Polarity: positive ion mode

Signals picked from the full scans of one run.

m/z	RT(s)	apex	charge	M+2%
225.195	283	5.3e4	1	-
388.226	283	8.4e4	1	4
374.211	288	1.1e5	1	3
355.263	290	1.0e5	1	-
309.132	291	3.9e4	1	-
388.225	292	1.5e5	1	3
274.276	294	4.5e5	1	1
418.239	295	1.9e5	1	3
230.246	295	5.1e4	1	-
290.271	297	9.9e4	1	-
616.177	298	1.1e5	1	6
214.919	301	8.8e5	1	-
84.960	301	8.0e5	-	-
186.924	301	1.8e5	-	-
344.878	301	1.5e5	-	-
232.930	301	1.0e5	-	-
298.045	301	3.7e4	-	-
125.987	301	1.7e5	-	-
200.238	304	9.5e4	1	-
288.287	305	3.7e4	1	-
288.291	305	3.9e4	1	-
491.228	306	7.1e4	1	53
215.158	306	5.1e4	1	-
242.285	307	2.1e5	1	-
358.216	307	4.3e4	1	3
372.230	312	7.5e4	1	3
344.201	313	1.0e5	1	3
358.220	317	2.7e6	1	2
358.560	317	6.3e4	-	-
174.128	319	3.8e4	1	-
387.322	320	4.8e4	1	-
372.234	322	2.6e6	1	2
372.582	322	5.3e4	1	-
476.220	327	3.6e4	1	-
459.249	327	9.7e5	1	2
475.221	327	2.3e5	1	6
238.112	327	4.9e4	2	-
459.465	327	4.9e4	1	-
413.337	329	6.6e4	1	3
468.308	330	4.4e4	1	-
302.305	330	4.2e4	1	-
214.919	331	8.9e5	1	-
84.960	331	7.7e5	-	-
232.929	331	9.9e4	-	-
279.096	331	4.5e4	-	-
357.279	332	5.2e4	1	-
354.284	337	1.1e5	1	-
359.239	337	7.8e4	1	-
468.310	337	1.1e6	1	2
253.633	337	1.2e5	2	-
337.105	337	9.3e4	1	2
104.108	337	7.9e4	1	-
468.531	337	4.4e4	1	-
490.290	338	1.3e5	1	-
357.279	338	3.3e5	1	-
236.643	338	4.5e4	2	-
494.326	341	9.8e4	1	3
228.270	341	4.8e4	-	-
282.281	343	2.7e5	1	-
289.143	344	1.2e5	1	2
452.278	346	1.2e5	1	-
494.326	348	1.9e6	1	2
266.641	348	3.3e5	2	-
516.307	348	2.6e5	1	3
494.549	348	8.7e4	1	-
578.275	348	5.8e4	1	5
372.309	349	4.4e4	1	-
255.193	350	3.7e4	-	-
299.222	351	1.9e5	1	2
343.245	351	4.4e4	1	-
302.305	352	5.3e4	1	-
520.341	354	3.2e5	1	3
279.647	354	6.4e4	2	-
544.339	355	4.1e4	1	5
482.326	357	4.6e5	1	2
260.641	357	6.1e4	2	-
398.327	359	3.6e4	1	-
303.648	359	4.6e4	2	-
568.342	359	2.0e5	1	4
478.294	360	2.6e5	1	3
502.293	360	6.6e4	1	-
214.919	361	9.1e5	1	-
84.960	361	8.0e5	-	-
344.879	361	1.6e5	-	-
520.341	361	3.6e6	1	4
542.324	361	8.8e5	1	-
279.650	361	6.9e5	2	-
544.339	361	3.3e5	1	3
520.574	361	2.1e5	1	-
104.108	361	1.3e5	1	-
604.293	361	1.1e5	1	-
539.314	361	7.9e4	2	-
520.754	361	7.4e4	1	-
566.319	361	5.6e4	1	-
291.646	361	5.3e4	2	-
520.870	361	5.3e4	1	-
271.660	361	5.2e4	2	-
321.624	361	4.6e4	2	-
558.293	361	4.3e4	1	8
542.558	361	3.6e4	-	-
